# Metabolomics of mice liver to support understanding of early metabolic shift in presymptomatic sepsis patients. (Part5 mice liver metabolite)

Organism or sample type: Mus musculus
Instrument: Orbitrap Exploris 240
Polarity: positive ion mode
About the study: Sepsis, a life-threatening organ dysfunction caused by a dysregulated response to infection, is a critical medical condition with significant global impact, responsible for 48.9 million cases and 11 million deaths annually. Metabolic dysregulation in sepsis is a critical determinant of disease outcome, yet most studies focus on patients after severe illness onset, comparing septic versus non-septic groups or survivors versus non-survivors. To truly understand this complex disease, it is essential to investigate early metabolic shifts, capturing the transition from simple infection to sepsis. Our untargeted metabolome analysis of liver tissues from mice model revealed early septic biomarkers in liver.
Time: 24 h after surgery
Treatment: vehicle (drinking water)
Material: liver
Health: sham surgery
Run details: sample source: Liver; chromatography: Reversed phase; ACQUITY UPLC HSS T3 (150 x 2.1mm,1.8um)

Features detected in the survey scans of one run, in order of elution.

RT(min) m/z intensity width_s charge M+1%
0.18 403.860 8.0e4 18 - -
0.21 130.963 1.1e5 11 - -
0.22 79.956 5.5e5 16 - -
0.22 264.873 3.4e5 49 1 6
0.22 104.963 3.3e5 17 - -
0.22 263.889 2.8e5 49 - -
0.22 81.954 2.5e5 16 - -
0.22 96.982 2.4e5 21 - -
0.22 88.968 2.0e5 12 - -
0.22 282.883 1.3e5 49 - -
0.22 115.963 1.2e5 54 - -
0.22 98.980 1.0e5 28 - -
0.22 164.984 9.9e4 11 - -
0.22 131.961 9.3e4 11 - -
0.22 118.979 9.2e4 11 - -
0.24 191.972 3.8e5 46 - -
0.24 173.029 2.4e5 24 - -
0.24 308.900 1.0e5 50 - -
0.24 97.966 1.0e5 28 - -
0.24 281.899 8.9e4 49 - -
0.24 103.979 8.8e4 16 - -
0.25 485.811 8.4e4 41 - -
0.26 121.954 8.3e4 51 - -
0.27 119.959 1.9e5 55 - -
0.28 417.840 1.4e5 25 - -
0.29 159.013 7.1e5 32 - -
0.29 431.819 4.2e5 38 1 21
0.32 418.811 1.1e5 46 - -
0.32 258.901 9.0e4 33 - -
0.38 400.800 1.9e5 44 1 18
0.39 429.824 1.1e5 37 - -
0.44 89.964 5.1e5 18 - -
0.45 132.958 6.5e5 21 - -
0.51 89.964 5.3e5 4 - -
0.54 118.086 8.5e5 38 - -
0.59 89.964 6.2e5 4 - -
0.60 137.970 8.7e4 46 - -
0.60 114.066 7.9e4 16 - -
0.68 89.964 6.2e5 8 - -
0.73 462.825 2.7e5 48 - -
0.73 480.836 1.0e5 47 - -
0.77 135.969 4.0e5 54 - -
0.77 90.971 1.2e5 49 - -
0.78 89.964 6.6e5 4 - -
0.84 89.964 6.7e5 4 - -
0.84 176.972 1.9e5 52 - -
0.84 484.828 1.1e5 47 - -
0.88 177.956 9.0e4 40 - -
0.90 265.145 7.8e5 3 1 9
0.90 293.119 7.6e5 3 1 10
0.90 303.148 7.5e5 3 1 12
0.90 204.220 4.9e5 3 1 11
0.90 449.078 2.1e5 3 1 16
0.90 297.115 1.9e5 3 - -
0.90 172.992 1.8e5 49 - -
0.90 259.143 1.5e5 3 - -
0.90 85.089 1.2e5 3 - -
0.90 256.134 1.1e5 3 - -
0.90 302.140 1.1e5 3 - -
0.92 305.148 1.0e6 3 1 11
0.92 112.112 3.5e5 6 - -
0.92 73.969 3.3e5 53 - -
0.92 118.966 1.6e5 52 - -
0.92 329.096 9.4e4 3 - -
0.93 114.066 8.0e4 19 - -
0.95 208.087 4.7e5 3 1 6
0.95 147.163 1.8e5 3 - -
0.95 246.090 1.4e5 3 - -
0.95 162.956 1.2e5 25 - -
0.96 248.090 2.7e5 3 1 10
1.01 101.008 7.2e5 3 1 12
1.01 86.993 7.1e5 3 1 12
1.01 105.003 6.3e5 4 1 13
1.01 132.998 5.4e5 4 1 11
1.01 216.951 4.0e5 2 - -
1.01 218.984 3.9e5 2 - -
1.01 130.965 3.8e5 3 - -
1.01 148.977 3.3e5 51 - -
1.01 232.923 2.4e5 4 1 18
1.01 102.970 2.4e5 4 - -
1.01 248.900 2.3e5 4 - -
1.01 234.961 2.2e5 2 - -
1.01 232.999 2.1e5 2 - -
1.01 116.986 2.0e5 3 - -
1.01 114.988 1.8e5 3 - -
1.01 151.009 1.6e5 4 - -
1.01 249.949 1.6e5 4 1 15
1.01 68.982 1.5e5 3 - -
1.01 147.014 1.4e5 3 - -
1.01 137.029 1.4e5 3 - -
1.01 86.009 1.1e5 4 - -
1.01 250.933 1.0e5 4 - -
1.01 133.035 1.0e5 2 - -
1.01 220.981 9.3e4 2 - -
1.01 218.186 9.2e4 3 - -
1.01 165.024 8.1e4 2 - -
1.02 231.939 9.4e4 4 - -
1.03 69.045 3.3e5 12 - -
1.04 89.964 5.8e5 4 - -
1.06 70.065 6.9e5 3 - -
1.06 134.101 2.3e5 2 - -
1.06 117.074 1.8e5 2 - -
1.07 155.079 6.4e5 4 - -
1.07 177.061 5.4e5 2 - -
1.07 84.081 3.5e5 5 - -
1.07 129.102 1.4e5 5 - -
1.07 138.053 9.7e4 3 - -
1.07 112.087 9.1e4 7 - -
1.07 284.994 8.6e4 2 - -
1.08 90.977 9.6e5 3 - -
1.08 171.053 8.6e5 3 - -
1.08 193.035 8.6e5 3 - -
1.08 185.069 6.6e5 3 - -
1.08 164.930 6.3e5 2 - -
1.08 226.951 6.0e5 2 - -
1.08 158.922 4.8e5 3 - -
1.08 142.948 4.7e5 2 - -
1.08 158.964 3.7e5 3 - -
1.08 120.966 3.0e5 3 - -
1.08 320.868 2.7e5 3 - -
1.08 156.042 2.5e5 3 - -
1.08 224.027 1.9e5 5 - -
1.08 304.894 1.3e5 3 - -
1.08 283.019 1.0e5 4 - -
1.08 236.907 9.7e4 3 - -
1.08 169.930 7.8e4 5 - -
1.09 174.896 7.4e5 3 - -
1.09 84.911 2.7e5 3 - -
1.09 298.993 1.4e5 3 - -
1.09 86.909 1.1e5 3 - -
1.10 177.123 1.7e5 3 - -
1.10 261.037 8.0e4 5 - -
1.11 270.120 3.1e5 2 - -
1.11 261.156 2.1e5 3 - -
1.11 234.145 2.0e5 5 - -
1.11 204.134 1.6e5 3 - -
1.12 148.004 1.0e6 3 - -
1.12 88.039 9.8e5 3 - -
1.12 213.098 8.7e5 3 - -
1.12 170.092 8.4e5 3 - -
1.12 133.061 7.7e5 3 - -
1.12 163.978 6.9e5 3 - -
1.12 161.128 6.6e5 3 - -
1.12 157.074 4.9e5 3 - -
1.12 95.060 4.1e5 4 - -
1.12 116.034 3.9e5 3 - -
1.12 74.024 2.6e5 3 - -
1.12 83.060 2.3e5 3 - -
1.12 87.055 1.8e5 3 - -
1.12 243.026 1.5e5 5 - -
1.12 178.059 1.3e5 3 - -
1.12 93.045 1.0e5 3 - -
1.12 175.964 9.6e4 5 - -
1.12 111.068 9.4e4 4 - -
1.13 108.011 7.2e5 2 - -
1.13 127.025 6.2e5 3 - -
1.13 196.968 5.4e5 3 - -
1.13 275.171 5.2e5 3 - -
1.13 197.952 2.1e5 3 - -
1.13 126.027 2.0e5 3 - -
1.13 128.026 1.9e5 3 - -
1.13 262.140 1.8e5 3 - -
1.13 429.970 1.8e5 2 - -
1.13 304.956 1.7e5 2 - -
1.13 127.021 1.7e5 3 - -
1.13 331.070 1.4e5 2 - -
1.13 98.984 1.3e5 6 - -
1.13 416.948 9.7e4 3 - -
1.15 206.055 8.0e5 4 - -
1.15 185.071 5.8e5 3 - -
1.15 125.000 3.9e5 3 - -
1.15 283.998 2.0e5 3 - -
1.15 230.935 8.9e4 3 - -
1.15 256.001 8.5e4 3 - -
1.16 216.063 6.9e5 3 - -
1.16 248.160 3.4e5 5 - -
1.16 290.100 2.5e5 3 - -
1.16 220.093 1.6e5 2 - -
1.16 291.167 1.0e5 4 - -
1.17 189.980 5.9e5 3 - -
1.17 163.071 2.1e5 3 - -
1.17 118.966 1.0e5 8 - -
1.18 185.032 4.5e5 3 - -
1.18 326.108 2.1e5 3 - -
1.18 172.992 1.2e5 12 - -
1.18 133.050 7.8e4 5 - -
1.19 169.058 4.4e5 3 - -
1.19 194.058 4.2e5 3 - -
1.19 247.001 2.5e5 3 - -
1.19 179.055 2.4e5 3 - -
1.19 560.079 1.8e5 4 - -
1.19 151.048 1.8e5 3 - -
1.19 115.039 1.7e5 4 - -
1.20 247.058 1.9e5 3 - -
1.20 152.032 1.7e5 4 - -
1.20 76.076 9.3e4 3 - -
1.21 257.124 7.0e5 4 - -
1.21 116.071 5.7e5 4 - -
1.21 176.116 4.5e5 3 - -
1.21 358.035 4.0e5 3 - -
